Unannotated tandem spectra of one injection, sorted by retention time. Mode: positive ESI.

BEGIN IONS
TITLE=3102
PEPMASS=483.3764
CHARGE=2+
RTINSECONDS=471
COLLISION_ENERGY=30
88.113 60
89.060 100
89.219 46
99.751 41
102.092 68
117.036 40
117.590 43
133.086 80
136.940 55
138.368 45
195.107 46
315.887 54
485.355 71
576.365 57
END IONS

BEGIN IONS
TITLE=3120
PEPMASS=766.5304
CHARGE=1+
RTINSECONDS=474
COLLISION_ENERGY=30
89.060 100
225.116 59
418.925 53
666.237 55
END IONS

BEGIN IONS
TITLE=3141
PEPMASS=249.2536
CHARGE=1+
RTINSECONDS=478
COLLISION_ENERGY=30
72.082 2
86.097 2
90.092 3
118.123 37
119.126 2
132.138 100
133.142 8
END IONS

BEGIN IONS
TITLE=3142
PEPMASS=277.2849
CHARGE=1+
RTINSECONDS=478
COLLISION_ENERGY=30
57.071 13
98.976 100
107.967 12
116.986 42
132.138 31
134.996 12
135.956 8
146.154 80
146.915 8
147.157 11
149.023 75
158.973 14
159.032 10
176.983 34
177.018 16
177.043 17
177.980 9
194.994 8
END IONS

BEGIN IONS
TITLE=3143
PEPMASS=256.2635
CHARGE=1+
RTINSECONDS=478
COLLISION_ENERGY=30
58.066 43
95.086 32
98.976 73
104.993 32
113.027 26
116.972 23
131.995 20
152.812 23
157.974 37
158.013 40
175.985 100
176.023 44
194.992 35
256.264 82
END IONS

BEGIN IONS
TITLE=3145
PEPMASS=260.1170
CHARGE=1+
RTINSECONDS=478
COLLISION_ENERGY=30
96.923 6
98.976 100
114.983 7
116.986 55
117.023 6
132.138 41
134.997 18
140.001 8
146.154 6
158.013 15
158.973 20
160.045 14
175.985 6
176.022 8
176.983 26
177.019 7
177.043 11
258.280 12
END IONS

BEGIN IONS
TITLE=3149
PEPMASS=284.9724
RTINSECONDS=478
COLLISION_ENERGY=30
58.066 67
69.071 81
71.086 64
81.071 83
104.993 100
120.966 80
202.937 69
231.787 81
236.843 64
238.117 73
249.940 74
END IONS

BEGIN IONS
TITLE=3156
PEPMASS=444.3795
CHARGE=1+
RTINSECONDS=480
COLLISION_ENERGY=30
59.061 100
88.919 4
183.902 4
229.055 4
327.053 5
END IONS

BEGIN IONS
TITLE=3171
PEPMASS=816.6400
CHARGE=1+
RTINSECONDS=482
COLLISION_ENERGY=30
89.060 100
92.079 67
184.073 48
401.398 53
442.321 52
END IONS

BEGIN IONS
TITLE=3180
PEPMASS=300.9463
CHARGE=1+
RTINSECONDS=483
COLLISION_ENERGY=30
60.045 18
77.108 20
84.058 20
131.873 21
136.940 96
186.825 19
240.232 100
END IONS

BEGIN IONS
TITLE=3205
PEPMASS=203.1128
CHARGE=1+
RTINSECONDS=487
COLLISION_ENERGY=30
57.071 34
62.983 18
98.976 100
114.983 30
116.986 30
118.967 37
119.019 26
119.979 19
134.996 20
135.956 26
141.102 28
149.023 95
158.972 28
160.045 26
163.969 31
176.983 60
177.980 79
181.980 26
END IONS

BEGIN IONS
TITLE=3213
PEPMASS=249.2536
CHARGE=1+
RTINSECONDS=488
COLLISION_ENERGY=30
72.082 2
76.076 1
86.097 2
90.092 2
118.123 39
119.126 3
132.138 100
133.142 8
END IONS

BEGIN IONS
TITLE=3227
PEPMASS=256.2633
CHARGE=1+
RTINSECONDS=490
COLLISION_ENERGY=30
58.066 75
80.948 36
95.086 40
98.976 100
104.993 49
116.972 52
116.986 42
131.926 29
142.140 26
158.012 48
169.078 31
171.943 36
175.985 89
176.022 73
194.993 58
256.263 97
END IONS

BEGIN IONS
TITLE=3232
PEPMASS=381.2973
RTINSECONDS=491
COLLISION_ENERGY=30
83.093 27
88.001 28
136.940 57
308.697 30
381.299 100
END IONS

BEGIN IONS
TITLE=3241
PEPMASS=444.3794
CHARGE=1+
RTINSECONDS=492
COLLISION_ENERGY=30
59.061 100
70.007 6
73.963 7
125.151 7
186.980 7
222.112 7
224.032 7
END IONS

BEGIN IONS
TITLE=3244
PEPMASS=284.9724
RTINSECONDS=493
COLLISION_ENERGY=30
57.071 50
59.061 45
63.070 47
95.003 46
97.065 56
97.102 50
104.993 87
105.092 54
120.966 100
128.953 75
160.052 62
END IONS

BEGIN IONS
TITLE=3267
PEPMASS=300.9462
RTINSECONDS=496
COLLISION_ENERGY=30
78.067 15
80.948 25
86.879 15
92.079 24
136.940 100
144.822 17
197.965 19
240.232 83
241.234 28
282.995 16
END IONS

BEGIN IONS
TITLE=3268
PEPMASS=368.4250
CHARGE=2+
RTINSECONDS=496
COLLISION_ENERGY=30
53.520 10
65.688 10
71.086 11
92.078 11
93.239 10
104.993 15
107.967 15
128.953 12
129.054 32
136.940 13
147.065 12
254.671 11
281.275 14
355.917 12
368.424 100
466.586 13
END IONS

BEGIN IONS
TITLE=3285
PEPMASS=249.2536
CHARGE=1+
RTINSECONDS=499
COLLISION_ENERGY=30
72.082 2
86.097 2
90.092 2
118.123 37
119.126 3
132.138 100
133.142 9
END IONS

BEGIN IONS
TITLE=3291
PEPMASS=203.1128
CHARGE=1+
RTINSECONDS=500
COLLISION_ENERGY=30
57.071 31
62.983 19
98.976 97
114.983 31
116.986 55
118.968 57
119.019 35
119.979 19
133.991 28
149.023 100
153.967 22
158.972 28
160.046 33
163.969 41
176.983 46
177.980 77
181.979 31
201.160 23
END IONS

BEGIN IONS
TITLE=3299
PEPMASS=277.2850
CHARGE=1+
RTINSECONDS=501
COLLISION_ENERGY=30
57.071 18
92.080 10
98.976 82
116.986 36
132.138 30
134.997 9
146.154 70
149.023 100
153.967 10
158.012 9
158.973 19
175.985 9
176.023 8
176.983 32
177.018 9
177.043 25
194.993 11
195.989 9
END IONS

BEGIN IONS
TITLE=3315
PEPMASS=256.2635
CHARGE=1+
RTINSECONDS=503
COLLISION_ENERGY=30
58.066 41
80.948 36
92.076 31
98.976 100
104.992 54
116.972 25
116.986 42
157.974 24
158.013 56
171.944 23
175.986 62
176.023 62
176.982 23
193.996 25
194.993 43
256.263 76
END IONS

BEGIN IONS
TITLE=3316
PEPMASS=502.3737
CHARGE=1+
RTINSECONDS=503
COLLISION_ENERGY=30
59.061 100
63.896 46
89.060 72
92.079 85
104.993 50
165.090 51
END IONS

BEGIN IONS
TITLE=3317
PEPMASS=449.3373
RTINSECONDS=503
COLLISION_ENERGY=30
59.061 100
61.057 3
70.104 2
107.967 4
108.082 3
120.967 5
136.940 4
155.850 3
185.001 3
END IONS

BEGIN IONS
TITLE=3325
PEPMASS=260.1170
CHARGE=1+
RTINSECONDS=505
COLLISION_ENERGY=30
96.922 5
98.976 100
114.983 7
116.986 46
117.022 5
132.139 33
134.997 11
140.002 9
149.023 8
158.012 17
158.972 18
159.008 6
160.045 10
175.985 8
176.023 6
176.983 29
177.043 9
258.279 7
END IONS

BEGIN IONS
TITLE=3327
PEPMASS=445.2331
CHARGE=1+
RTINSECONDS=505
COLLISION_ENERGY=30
59.061 100
67.015 9
70.948 9
76.108 11
86.048 9
352.804 12
END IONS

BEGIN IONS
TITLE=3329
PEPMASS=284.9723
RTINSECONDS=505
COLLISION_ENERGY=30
64.982 35
70.882 38
104.993 68
109.101 45
120.966 100
122.925 61
135.116 47
149.969 47
153.179 41
158.017 38
216.064 44
274.029 46
END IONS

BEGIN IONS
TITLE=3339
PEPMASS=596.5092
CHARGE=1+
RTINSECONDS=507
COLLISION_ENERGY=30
52.008 36
59.061 56
62.036 38
64.944 37
66.064 37
71.946 44
89.060 100
90.004 46
92.078 73
149.147 45
186.998 47
END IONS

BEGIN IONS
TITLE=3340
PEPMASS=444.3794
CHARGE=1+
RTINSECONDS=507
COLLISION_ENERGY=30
59.061 100
64.990 10
212.946 11
335.055 11
362.188 10
END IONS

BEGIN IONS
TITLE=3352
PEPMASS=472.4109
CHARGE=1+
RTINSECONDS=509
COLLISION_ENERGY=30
59.061 100
102.037 11
102.128 29
104.935 12
199.946 12
200.207 12
226.084 16
END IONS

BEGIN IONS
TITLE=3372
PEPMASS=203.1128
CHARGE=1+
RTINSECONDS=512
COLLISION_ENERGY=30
57.071 28
98.976 100
114.983 44
116.986 37
118.968 52
119.019 28
133.991 21
135.956 25
141.102 19
149.023 71
153.967 41
158.972 30
160.045 26
163.968 46
176.983 67
177.980 84
179.978 24
181.979 25
END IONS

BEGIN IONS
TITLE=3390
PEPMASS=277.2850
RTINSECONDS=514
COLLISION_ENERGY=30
57.071 17
98.976 100
116.986 36
132.138 29
134.996 15
135.956 9
146.154 51
149.023 72
153.967 15
158.972 20
159.033 9
175.985 9
176.023 14
176.983 33
177.018 17
177.043 26
194.994 14
195.990 11
END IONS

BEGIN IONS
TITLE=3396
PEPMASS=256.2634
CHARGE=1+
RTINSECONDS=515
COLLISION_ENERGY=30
57.071 20
58.066 22
72.914 18
80.948 30
83.086 21
98.976 100
104.993 53
116.986 39
137.151 18
158.013 52
171.944 41
175.986 94
176.023 84
194.033 27
194.993 47
256.263 76
END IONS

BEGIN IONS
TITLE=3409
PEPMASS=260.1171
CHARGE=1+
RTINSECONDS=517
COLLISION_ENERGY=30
98.976 100
101.950 6
114.983 9
116.986 50
117.023 7
132.138 28
134.996 17
140.002 10
153.967 8
158.012 22
158.972 19
159.033 6
160.046 15
175.985 11
176.023 11
176.983 30
177.018 8
177.044 14
END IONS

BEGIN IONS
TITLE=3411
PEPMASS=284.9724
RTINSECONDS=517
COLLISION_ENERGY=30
62.983 32
104.993 70
120.967 100
136.940 31
231.078 37
END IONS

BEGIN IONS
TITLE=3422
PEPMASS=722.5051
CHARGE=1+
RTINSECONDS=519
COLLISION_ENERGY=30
77.004 46
89.060 100
92.075 70
220.147 49
418.910 51
END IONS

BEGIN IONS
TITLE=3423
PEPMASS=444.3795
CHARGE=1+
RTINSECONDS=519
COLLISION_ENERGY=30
59.061 100
89.106 8
92.078 16
96.118 10
102.005 10
104.993 13
214.908 10
END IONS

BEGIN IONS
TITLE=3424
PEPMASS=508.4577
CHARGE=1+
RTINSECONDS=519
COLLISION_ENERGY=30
50.938 61
86.895 76
124.981 77
129.846 76
184.802 100
308.331 96
364.779 91
END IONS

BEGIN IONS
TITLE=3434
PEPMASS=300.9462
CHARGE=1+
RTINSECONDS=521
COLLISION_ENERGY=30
59.061 25
80.949 23
136.940 100
240.233 90
END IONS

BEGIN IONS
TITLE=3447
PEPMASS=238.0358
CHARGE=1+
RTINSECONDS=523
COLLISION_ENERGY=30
58.066 2
76.076 3
86.097 1
98.976 2
104.107 1
116.986 1
118.123 100
119.126 11
132.138 11
133.142 1
153.967 1
175.985 2
176.983 1
194.993 1
END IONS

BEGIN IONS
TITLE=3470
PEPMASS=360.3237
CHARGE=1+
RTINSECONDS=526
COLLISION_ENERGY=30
55.946 28
74.047 35
77.890 29
104.993 33
107.967 41
132.139 45
245.999 42
313.068 38
360.323 100
END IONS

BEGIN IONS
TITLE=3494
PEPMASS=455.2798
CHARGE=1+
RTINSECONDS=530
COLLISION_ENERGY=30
51.290 38
59.061 100
65.042 41
110.603 46
413.268 64
END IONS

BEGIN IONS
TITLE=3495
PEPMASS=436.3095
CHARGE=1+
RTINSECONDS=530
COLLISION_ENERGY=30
57.946 61
102.919 78
107.968 100
147.863 63
END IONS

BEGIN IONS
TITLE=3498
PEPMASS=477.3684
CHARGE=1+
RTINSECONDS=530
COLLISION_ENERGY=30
59.061 100
88.113 10
150.169 10
229.097 9
261.317 9
394.298 16
END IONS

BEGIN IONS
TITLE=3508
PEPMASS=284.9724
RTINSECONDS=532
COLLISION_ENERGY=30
57.053 26
71.086 30
104.135 28
104.993 88
111.116 30
114.862 31
120.966 100
122.925 32
136.939 32
END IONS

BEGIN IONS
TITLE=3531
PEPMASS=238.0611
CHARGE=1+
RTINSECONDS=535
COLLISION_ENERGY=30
58.066 1
72.082 1
76.077 3
86.097 2
98.976 4
102.128 2
104.107 1
116.986 2
118.123 100
119.126 12
132.138 10
133.142 2
134.973 1
153.967 2
158.973 1
175.985 2
176.983 3
195.990 1
END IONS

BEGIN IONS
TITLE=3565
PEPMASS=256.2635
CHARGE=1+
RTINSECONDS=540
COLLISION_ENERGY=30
80.949 25
90.977 16
92.076 43
98.976 100
104.993 28
116.972 23
116.986 43
153.934 24
157.975 38
158.012 69
171.945 42
173.941 21
175.985 81
176.022 90
176.981 23
194.035 17
194.994 41
256.261 65
END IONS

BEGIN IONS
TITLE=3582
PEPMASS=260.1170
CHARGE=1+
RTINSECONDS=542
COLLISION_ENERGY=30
96.922 6
98.976 100
114.983 9
116.986 53
132.138 32
134.997 14
135.956 7
140.002 8
146.154 8
158.013 17
158.973 17
159.008 7
160.045 18
175.985 10
176.023 11
176.983 30
177.018 10
177.042 11
END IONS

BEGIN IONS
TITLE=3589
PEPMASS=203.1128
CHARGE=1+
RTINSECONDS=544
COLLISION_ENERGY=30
57.071 30
98.976 83
114.983 43
116.986 38
118.968 48
119.019 31
119.979 42
133.990 25
135.956 27
149.023 89
153.967 34
159.970 25
160.046 30
163.968 60
176.983 72
177.980 100
181.979 46
201.159 23
END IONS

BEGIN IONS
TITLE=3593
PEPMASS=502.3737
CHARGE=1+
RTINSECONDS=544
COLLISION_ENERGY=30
59.061 78
89.060 100
216.754 47
329.146 47
END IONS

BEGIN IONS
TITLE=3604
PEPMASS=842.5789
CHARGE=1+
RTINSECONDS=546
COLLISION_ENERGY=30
59.061 100
60.065 3
63.963 3
130.120 4
309.124 3
475.664 3
END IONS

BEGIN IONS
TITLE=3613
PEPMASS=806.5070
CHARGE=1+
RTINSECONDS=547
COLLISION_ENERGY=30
57.051 24
66.962 25
72.928 26
92.078 59
138.960 31
184.073 100
219.174 55
220.178 38
806.506 79
END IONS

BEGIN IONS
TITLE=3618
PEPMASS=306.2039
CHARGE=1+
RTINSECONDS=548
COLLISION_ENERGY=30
52.900 47
54.962 49
57.931 45
60.032 50
80.948 100
107.967 78
179.191 58
243.284 52
END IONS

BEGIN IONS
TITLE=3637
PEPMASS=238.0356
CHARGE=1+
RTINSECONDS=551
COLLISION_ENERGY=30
58.066 1
72.081 1
76.076 3
86.097 1
98.976 3
102.128 1
104.107 1
118.123 100
119.126 10
132.138 10
133.142 1
135.957 2
152.984 1
153.967 2
175.985 2
176.983 2
194.993 1
195.989 1
END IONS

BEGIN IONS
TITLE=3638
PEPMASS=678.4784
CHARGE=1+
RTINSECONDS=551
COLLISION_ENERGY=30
89.060 100
92.078 51
133.086 54
184.073 71
391.407 46
416.793 44
END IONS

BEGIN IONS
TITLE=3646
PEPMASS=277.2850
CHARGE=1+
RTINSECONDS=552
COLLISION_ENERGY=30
57.071 14
98.976 100
112.896 10
116.986 49
132.138 25
134.996 14
146.154 40
149.023 36
153.967 12
158.012 14
158.973 20
159.008 15
176.023 21
176.983 36
177.019 21
177.043 21
194.993 18
195.989 16
END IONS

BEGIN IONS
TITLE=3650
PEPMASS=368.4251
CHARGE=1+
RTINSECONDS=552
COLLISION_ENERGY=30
57.071 15
70.917 12
71.086 16
80.949 15
92.077 19
101.060 15
104.992 15
106.077 11
107.967 20
111.044 13
120.967 12
129.055 38
147.065 15
175.871 11
197.207 12
214.860 11
365.029 11
368.424 100
END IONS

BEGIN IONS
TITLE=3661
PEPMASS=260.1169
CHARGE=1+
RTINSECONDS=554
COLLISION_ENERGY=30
98.976 100
114.983 9
116.986 51
132.138 26
134.997 13
140.002 9
153.967 6
158.013 21
158.972 19
159.008 7
160.045 15
175.985 9
176.023 11
176.983 32
177.018 9
177.043 9
194.993 7
258.279 6
END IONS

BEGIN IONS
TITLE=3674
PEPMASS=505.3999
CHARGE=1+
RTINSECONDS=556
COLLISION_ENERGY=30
59.061 100
63.961 6
73.108 7
88.113 11
92.076 11
107.967 15
282.162 10
436.952 9
END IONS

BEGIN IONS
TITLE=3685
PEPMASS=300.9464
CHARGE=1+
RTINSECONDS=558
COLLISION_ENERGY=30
80.948 35
95.921 22
102.092 36
122.925 27
123.117 27
123.951 24
125.085 20
136.940 100
240.232 91
END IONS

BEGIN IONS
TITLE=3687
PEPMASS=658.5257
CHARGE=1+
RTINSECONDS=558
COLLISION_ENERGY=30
57.071 38
69.894 32
92.074 42
92.079 100
95.086 35
116.007 30
126.857 34
145.098 42
281.208 41
299.027 44
486.684 39
495.439 54
634.935 41
END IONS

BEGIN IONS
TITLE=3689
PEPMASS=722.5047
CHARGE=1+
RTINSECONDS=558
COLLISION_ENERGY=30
71.086 59
84.074 41
89.060 100
184.074 77
290.886 52
477.359 54
600.013 58
END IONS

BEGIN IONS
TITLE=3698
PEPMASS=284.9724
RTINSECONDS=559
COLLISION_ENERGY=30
69.071 52
73.023 34
82.946 40
97.102 36
101.951 40
104.993 100
105.070 40
119.049 37
120.966 91
179.993 50
249.184 40
END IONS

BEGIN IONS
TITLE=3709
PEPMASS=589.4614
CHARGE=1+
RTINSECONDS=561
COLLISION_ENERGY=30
50.075 4
59.061 100
77.045 6
89.060 15
92.076 16
129.874 6
133.086 15
215.177 5
END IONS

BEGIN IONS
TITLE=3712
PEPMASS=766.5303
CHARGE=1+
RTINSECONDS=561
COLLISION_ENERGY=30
89.061 100
97.972 53
100.120 46
170.178 56
175.999 54
184.073 79
END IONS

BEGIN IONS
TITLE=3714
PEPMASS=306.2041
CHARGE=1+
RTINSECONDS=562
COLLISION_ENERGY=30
75.953 58
107.967 100
223.757 69
251.858 69
END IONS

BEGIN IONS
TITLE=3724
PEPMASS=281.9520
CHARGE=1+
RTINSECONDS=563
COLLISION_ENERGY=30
57.071 13
92.077 19
98.976 100
101.950 12
104.993 47
116.987 39
120.966 24
135.116 13
135.957 14
149.023 40
161.982 15
176.983 29
177.018 13
177.043 23
179.992 19
195.988 14
248.202 12
249.184 16
END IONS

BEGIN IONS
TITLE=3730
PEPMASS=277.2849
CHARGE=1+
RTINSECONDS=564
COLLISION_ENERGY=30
57.071 11
98.976 100
112.896 13
116.986 53
132.138 19
134.997 13
146.154 40
149.023 37
153.967 11
158.012 15
158.972 15
176.023 17
176.983 42
177.018 22
177.043 27
177.979 10
194.993 21
195.989 16
END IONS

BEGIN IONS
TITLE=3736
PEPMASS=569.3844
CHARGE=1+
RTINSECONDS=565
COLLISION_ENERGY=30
84.070 25
89.060 33
92.077 49
461.476 27
569.382 100
END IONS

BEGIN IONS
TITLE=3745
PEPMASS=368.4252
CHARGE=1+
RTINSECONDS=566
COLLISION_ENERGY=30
55.982 11
57.071 21
57.923 10
71.086 17
80.949 16
83.086 18
92.078 13
101.060 31
104.993 13
111.045 22
129.055 33
368.423 100
END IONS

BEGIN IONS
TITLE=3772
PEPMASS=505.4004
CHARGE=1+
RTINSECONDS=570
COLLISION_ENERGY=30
59.059 16
59.061 100
88.113 26
92.076 50
95.026 15
126.878 16
384.885 18
END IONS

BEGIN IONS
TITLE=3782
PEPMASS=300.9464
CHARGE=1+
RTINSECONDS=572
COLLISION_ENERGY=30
57.071 16
64.031 16
80.949 25
102.092 24
132.020 16
136.940 100
152.982 20
169.013 16
240.232 55
297.286 22
END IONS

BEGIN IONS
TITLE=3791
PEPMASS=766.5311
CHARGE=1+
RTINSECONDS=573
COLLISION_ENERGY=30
56.889 43
71.086 69
75.048 44
89.061 60
102.129 63
133.087 74
184.073 100
272.909 49
289.030 52
END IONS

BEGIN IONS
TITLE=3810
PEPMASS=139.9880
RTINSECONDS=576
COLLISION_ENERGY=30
55.055 3
56.050 19
57.071 8
58.066 100
59.069 3
67.055 2
70.066 9
72.082 39
73.085 2
82.066 2
84.081 23
86.097 4
98.097 1
100.113 1
113.096 2
116.972 2
124.112 3
138.127 2
END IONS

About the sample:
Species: Homo sapiens
Mass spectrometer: Thermo Q Exactive Orbitrap
Sample: genotype: IFITM3 overexpression; material: cultured cells; strain: K562; chromatography: Reversed phase; ACQUITY UPLC HSS T3 (150 x 2.1mm,1.8um); group: K562 Oe-IFITM3
Project: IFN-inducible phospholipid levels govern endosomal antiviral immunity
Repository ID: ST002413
